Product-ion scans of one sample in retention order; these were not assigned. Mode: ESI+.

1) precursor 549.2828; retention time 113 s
# 60-100%
549.2861
# 5-25%
59.0621,184.0739
# 0-5%
185.0749,437.2082,195.0352,437.1904,133.0681,532.2226,531.3504,104.1095,355.2868

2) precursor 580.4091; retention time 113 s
# 60-100%
522.3550
# 5-25%
580.4067,184.0728,504.3429

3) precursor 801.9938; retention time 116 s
# 60-100%
802.0038
# 5-25%
541.3234,541.8368
# 0-5%
104.1032,522.2513,522.3577,504.3333,104.1124,799.4283,541.3463,504.3634,521.2809

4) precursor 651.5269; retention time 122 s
# 60-100%
651.5316
# 5-25%
59.0630,511.3525,195.0325,595.2457
# 0-5%
219.1697,163.1109,595.2682,468.1547,539.1977,634.4099,489.1104,237.0773,116.9657,184.0762,578.2758,578.2520,538.0212

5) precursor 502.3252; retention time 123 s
# 60-100%
502.3241
# 25-60%
443.2501
# 5-25%
485.2891,459.2477,104.1070
# 0-5%
441.2339,467.3581

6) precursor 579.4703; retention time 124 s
# 60-100%
579.4753
# 25-60%
59.0633,465.1780,534.2864
# 5-25%
480.3454,561.4825,521.3305,548.2870,195.0291,436.1753,519.2557,259.0109,419.3463,543.4612
# 0-5%
561.3729,544.4355,537.3098,521.3640

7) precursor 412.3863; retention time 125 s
# 60-100%
59.0627,412.3829,395.2607
# 25-60%
218.0241,232.9836
# 5-25%
100.1083,352.0407,269.1656,293.0004,83.0880,151.0298
# 0-5%
203.1285

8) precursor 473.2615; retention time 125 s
# 60-100%
473.2673
# 5-25%
59.0637,195.0334
# 0-5%
279.0866,327.2955,146.9848,116.9650

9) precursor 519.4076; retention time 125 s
# 60-100%
519.4056,460.2519
# 25-60%
459.2458,217.0219,501.3763,465.3698
# 5-25%
313.2706,146.9797,195.0283,104.1026
# 0-5%
105.1130,325.1925

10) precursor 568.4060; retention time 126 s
# 60-100%
510.3551
# 5-25%
184.0730,568.4081,492.3445

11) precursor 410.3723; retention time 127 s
# 60-100%
410.3769,149.0253,59.0638
# 5-25%
375.2510,279.1598,113.1343,115.0759,393.2390
# 0-5%
167.0293,167.0389,71.0857,121.0281,393.2170

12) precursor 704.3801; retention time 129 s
# 60-100%
510.3534
# 5-25%
704.3824,184.0727,492.3494

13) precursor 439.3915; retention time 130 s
# 60-100%
239.1489,240.1521,422.3549
# 25-60%
133.0864
# 5-25%
89.0608,134.0898,177.1126
# 0-5%
90.0649,151.0956,319.1995,178.1138

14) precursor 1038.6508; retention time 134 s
# 60-100%
508.3753,532.2756
# 25-60%
533.2783,531.2739
# 5-25%
549.3035,550.3055,1038.6422,548.2975
# 0-5%
119.0856,397.2011

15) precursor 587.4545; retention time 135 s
# 60-100%
552.4771
# 25-60%
587.4517,534.4585,570.4825,282.2514,317.2725,195.0365,300.2728,299.2595,516.4531,318.2800
# 5-25%
297.2451,534.4418,317.2893,318.2648,281.2385,281.2514,570.3575

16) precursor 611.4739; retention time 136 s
# 60-100%
295.1946,551.4371
# 25-60%
313.2059,576.4700
# 5-25%
594.4834,558.4584,569.4475,279.2298,355.2187,280.2359
# 0-5%
540.4559,404.3679

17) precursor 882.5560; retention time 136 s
# 60-100%
394.3537,377.3265
# 25-60%
195.1223
# 5-25%
532.2776,882.5624,550.3113
# 0-5%
531.2776,533.2731,352.3200

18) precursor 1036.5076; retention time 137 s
# 60-100%
531.2740
# 25-60%
548.2988,1036.5054
# 5-25%
397.2019
# 0-5%
119.0864,506.3557,411.1807

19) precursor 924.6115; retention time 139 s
# 60-100%
394.3511,377.3247
# 25-60%
195.1227
# 5-25%
546.3498,531.2611

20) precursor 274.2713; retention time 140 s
# 60-100%
239.2375
# 25-60%
201.1901,95.0871

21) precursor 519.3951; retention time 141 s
# 60-100%
519.4015
# 5-25%
460.2549,295.1992,459.2051,239.1634,378.0980
# 0-5%
501.3841,502.4100,434.1573,483.4009,475.4192,313.2017,460.2832,459.2633,502.2170,501.4108,195.0343,104.1089

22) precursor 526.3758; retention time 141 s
# 60-100%
526.3763
# 25-60%
184.0742
# 5-25%
185.0778,186.0789,509.1851
# 0-5%
508.3695,327.2007,509.4013,125.0009,453.1259

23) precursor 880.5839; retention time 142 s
# 60-100%
531.2733
# 25-60%
548.3014
# 5-25%
350.3253,397.2014,820.5626,333.3024
# 0-5%
307.1237,880.5727,151.0992,263.1334,119.0856,411.1757

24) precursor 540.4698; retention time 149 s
# 60-100%
327.2019
# 5-25%
133.0862,523.4194,89.0611,177.1122
# 0-5%
283.1755,221.1385

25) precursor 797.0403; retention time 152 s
# 60-100%
546.3496,524.3710
# 25-60%
797.0358
# 5-25%
487.2738,184.0716,104.1081,506.3585
# 0-5%
515.2324

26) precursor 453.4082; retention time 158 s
# 60-100%
239.1492,436.3716,240.1527
# 25-60%
133.0861
# 5-25%
89.0605,177.1121,134.0896
# 0-5%
151.0944,178.1164,195.1233

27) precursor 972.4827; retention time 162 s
# 60-100%
637.3037
# 25-60%
654.3303
# 5-25%
972.4785,581.2410

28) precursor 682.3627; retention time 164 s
# 60-100%
682.3625
# 5-25%
637.3028,581.2415
# 0-5%
525.1768,393.0855

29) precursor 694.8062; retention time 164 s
# 60-100%
579.5332,694.8051,637.3168
# 25-60%
686.2897,581.2428,59.0640
# 5-25%
656.2775,637.2894,665.2817,634.4176
# 0-5%
658.2643,654.3272,637.2557,634.4654,676.4294,656.2962

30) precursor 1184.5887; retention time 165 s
# 60-100%
531.2742
# 25-60%
1184.6008
# 5-25%
548.2994,637.3033
# 0-5%
397.2013

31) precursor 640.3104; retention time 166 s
# 60-100%
640.3122
# 25-60%
584.2522
# 5-25%
583.2484,528.1908,527.1876
# 0-5%
623.3167,526.1799,395.0867,394.0927,472.1237,339.0296,396.0962

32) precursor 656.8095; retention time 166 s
# 60-100%
639.3106
# 25-60%
583.2477
# 5-25%
637.3031,582.2447,581.2407,527.1849,656.8094
# 0-5%
526.1801,640.3148,654.3300

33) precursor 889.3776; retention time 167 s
# 60-100%
253.0899
# 25-60%
695.3499,195.0355
# 5-25%
889.3795
# 0-5%
59.0620,659.2831

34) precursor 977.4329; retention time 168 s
# 60-100%
659.2865,977.4359
# 5-25%
696.3538,661.2772,638.2965,637.3034,695.3688,639.3117,662.2899,660.3005
# 0-5%
683.3502,581.2305,640.3327

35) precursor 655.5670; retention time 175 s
# 60-100%
638.3069
# 25-60%
582.2435
# 5-25%
526.1799,581.2431,655.5572

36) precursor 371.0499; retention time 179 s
# 60-100%
355.0701,371.0549
# 25-60%
195.0366,266.9980
# 5-25%
116.9688,73.0494,59.0624,329.0084,281.0481,285.0070,250.9698,310.9995,268.9783,129.0565
# 0-5%
353.0341,310.9812,265.0200

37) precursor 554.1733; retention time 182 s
# 60-100%
371.1015,355.0703
# 25-60%
223.0635
# 5-25%
281.0506,554.1755,266.9992,537.1487,207.0315,297.0818
# 0-5%
519.1377,285.0103,299.0620,225.0423,341.0175

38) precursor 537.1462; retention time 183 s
# 60-100%
371.1028,355.0698
# 5-25%
223.0658,281.0475,481.1591,267.0048,184.0747,281.0636,104.1086,519.1229
# 0-5%
215.0835,299.0662,282.0454,225.0401,73.0519,269.1298,324.9992,403.2119

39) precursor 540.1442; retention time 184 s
# 60-100%
505.0865,540.1423,400.9804
# 25-60%
484.1907,505.4291,159.0828,523.4380,415.0417,523.2691,521.3809,469.4022,489.0506,327.2079,523.4129
# 5-25%
341.0244,483.1854,251.1934,184.0748

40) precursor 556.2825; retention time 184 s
# 60-100%
373.0991,357.0681
# 25-60%
371.1009,355.0694
# 5-25%
372.1016,223.0630,539.2532,356.0701,225.0602,283.0490,268.9964,539.1457,281.0507,267.0006,521.1381,224.0633,299.0789,282.0518

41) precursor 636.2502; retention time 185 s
# 60-100%
636.2519,525.0187
# 25-60%
541.0428,100.1124,462.9986
# 5-25%
384.9524,446.9670,464.9740,543.0177,601.0793,554.2596,601.2172,402.9707,355.2178,576.0836,197.0814,531.2892
# 0-5%
464.9947

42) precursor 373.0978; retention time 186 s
# 60-100%
357.0716,268.9975
# 25-60%
356.1077,373.0958
# 5-25%
283.0507,266.9949,73.0472,195.0389,250.9867,356.0679,341.0265,252.9626,337.2747,203.1348,338.2201
# 0-5%
267.9966,209.0252,287.0025

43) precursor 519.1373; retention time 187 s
# 60-100%
281.0478
# 25-60%
344.9838
# 5-25%
503.0978,149.0464,326.9498
# 0-5%
195.0404

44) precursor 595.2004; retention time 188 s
# 60-100%
595.2028
# 25-60%
59.0630
# 5-25%
560.4760,541.4644,559.4668,535.3542,542.4802,578.4903
# 0-5%
401.2068,391.3581,523.4758,577.4786,461.3900,405.3702,577.5050,280.2281,401.1899,266.2183

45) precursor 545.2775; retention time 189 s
# 60-100%
435.1698
# 25-60%
545.2794,229.0031
# 5-25%
183.0413,379.1077
# 0-5%
165.0312

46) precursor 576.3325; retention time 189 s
# 60-100%
531.2726
# 25-60%
119.0860,576.3354
# 5-25%
263.1281,397.2015,411.1769,133.0656,307.1183
# 0-5%
235.1534

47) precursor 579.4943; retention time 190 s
# 60-100%
579.4902
# 5-25%
543.4653,561.4813,534.2665,534.2975
# 0-5%
59.0639,195.0325,120.0906,562.3729,264.1301

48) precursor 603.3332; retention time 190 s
# 60-100%
603.3287
# 5-25%
435.1691,585.4742,323.2647,545.2746,395.1683
# 0-5%
59.0614,229.0060,323.2901

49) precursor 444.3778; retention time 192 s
# 60-100%
444.3772,324.2277
# 25-60%
59.0633,384.2519,323.2297
# 5-25%
409.3674,342.2465,402.2611,341.2387,427.3174,342.2314,250.1729,384.2236,427.2590,381.3685,363.3644
# 0-5%
267.1573,427.2853

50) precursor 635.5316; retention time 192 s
# 60-100%
635.5353
# 5-25%
59.0634,355.2188,351.3088,373.2246,335.1978
# 0-5%
329.2413,535.2871,633.4693,633.5013,373.2375,232.9843

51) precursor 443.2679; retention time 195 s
# 60-100%
323.2254
# 25-60%
341.2350,443.2680,383.2462
# 5-25%
309.2089,327.2210,401.2508

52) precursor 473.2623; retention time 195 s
# 60-100%
473.2606
# 5-25%
195.0363,59.0639
# 0-5%
279.0954,279.0891,431.3424,116.9636,220.1739,116.9738

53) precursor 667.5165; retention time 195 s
# 60-100%
667.5170
# 25-60%
607.4954,323.2264
# 5-25%
341.2369,309.2106,383.2474,327.2206,625.5035
# 0-5%
626.0809

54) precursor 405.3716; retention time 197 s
# 60-100%
405.3687
# 25-60%
323.2219
# 5-25%
345.2229,59.0649,369.3101,123.1164,81.0724,95.0906,341.2399
# 0-5%
109.0993,341.2534,67.0583,195.0297,323.2449,217.0204,195.0425

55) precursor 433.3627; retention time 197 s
# 60-100%
433.3676,416.2144
# 25-60%
119.0863,416.2539
# 5-25%
415.3421,195.0349,135.0841,415.3340,120.0910,372.9793,116.9711,367.2788,136.0747,296.1230
# 0-5%
135.0775,107.0862,279.1201

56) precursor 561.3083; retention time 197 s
# 60-100%
217.0186
# 25-60%
561.3057
# 5-25%
367.2795,501.2769,519.2827

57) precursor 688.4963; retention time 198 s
# 60-100%
688.4979
# 5-25%
177.0895
# 0-5%
599.4656,133.0697,647.4666,184.0754,220.1764,665.4576,630.4767,436.2517,415.2256

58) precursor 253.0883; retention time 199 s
# 60-100%
195.0374
# 25-60%
116.9685,59.0631
# 5-25%
253.0889,114.9531
# 0-5%
134.9805,88.9395

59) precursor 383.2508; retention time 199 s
# 60-100%
323.2246
# 25-60%
341.2358,383.2520
# 0-5%
359.2457,324.2336

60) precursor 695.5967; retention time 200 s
# 60-100%
351.3087
# 25-60%
695.6016
# 5-25%
635.4513,411.0483,580.5332,217.0157,350.3046
# 0-5%
355.2152,59.0628,580.5593,184.0746

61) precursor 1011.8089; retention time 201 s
# 60-100%
667.5178,1011.8079
# 5-25%
727.5319,951.7658
# 0-5%
951.8188,443.2624,309.2099,635.4824

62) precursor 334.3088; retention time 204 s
# 60-100%
317.2913
# 25-60%
298.1941
# 5-25%
95.0882,67.0563,281.2559,109.1005,299.2779,81.0699,193.1508,289.2560
# 0-5%
91.0542

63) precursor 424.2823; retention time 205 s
# 60-100%
323.2260
# 25-60%
424.2843,341.2376
# 5-25%
237.1509,407.3432,383.2440,407.2542,239.1456,149.0226,342.2086,195.0337,89.0591,364.1893
# 0-5%
101.0583,406.3680,389.3435,57.0731

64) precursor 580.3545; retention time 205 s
# 60-100%
195.0353
# 5-25%
524.3723,580.3582,116.9670
# 0-5%
184.0746,545.4626

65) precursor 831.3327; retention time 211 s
# 60-100%
195.0355
# 25-60%
637.3475
# 5-25%
116.9675,184.0723

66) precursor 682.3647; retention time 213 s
# 60-100%
682.3699
# 25-60%
637.3386
# 5-25%
665.3290,531.2778
# 0-5%
637.2974,119.0871,307.1143,353.1854,608.2583,133.0619,59.0639,665.3538,279.1237,411.1762,609.2835,581.2685,581.2804

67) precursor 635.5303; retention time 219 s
# 60-100%
635.5278
# 25-60%
59.0633,618.1647,618.4560
# 5-25%
575.3957,555.4705,555.4938

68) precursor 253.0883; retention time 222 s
# 60-100%
195.0358
# 25-60%
116.9681,59.0631
# 5-25%
253.0872,134.9763
# 0-5%
88.9357

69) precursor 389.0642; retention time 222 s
# 60-100%
195.0354
# 5-25%
116.9678,371.0551,389.0652

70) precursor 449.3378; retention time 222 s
# 60-100%
449.3388,59.0634
# 25-60%
255.0068
# 5-25%
343.0124,195.0401

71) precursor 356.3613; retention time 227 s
# 60-100%
59.0627,356.3626
# 5-25%
339.3416,298.3116,253.1495
# 0-5%
249.1875,100.1127,322.3145,339.3289

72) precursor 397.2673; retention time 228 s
# 60-100%
397.2690
# 25-60%
323.2234,380.2154,337.2429,149.0259
# 5-25%
295.0274,256.9624,100.1161,216.9445,101.0599,341.2333,73.0688,150.0262
# 0-5%
217.0214,72.0918,100.1095,59.0618

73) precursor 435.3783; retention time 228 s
# 60-100%
435.3782
# 5-25%
400.3212,314.9822,195.0345,362.1882,418.2266,418.2612
# 0-5%
418.1646,332.9939,59.0631

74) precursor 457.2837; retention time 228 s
# 60-100%
457.2797,323.2266
# 25-60%
341.2407
# 5-25%
401.2243,355.2565,439.3351,337.2374,345.1601,397.2626,337.2038
# 0-5%
415.2632,232.9889,195.0361,289.0919,397.2396,359.2418

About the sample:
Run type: pooled QC
Method: positive mode
Data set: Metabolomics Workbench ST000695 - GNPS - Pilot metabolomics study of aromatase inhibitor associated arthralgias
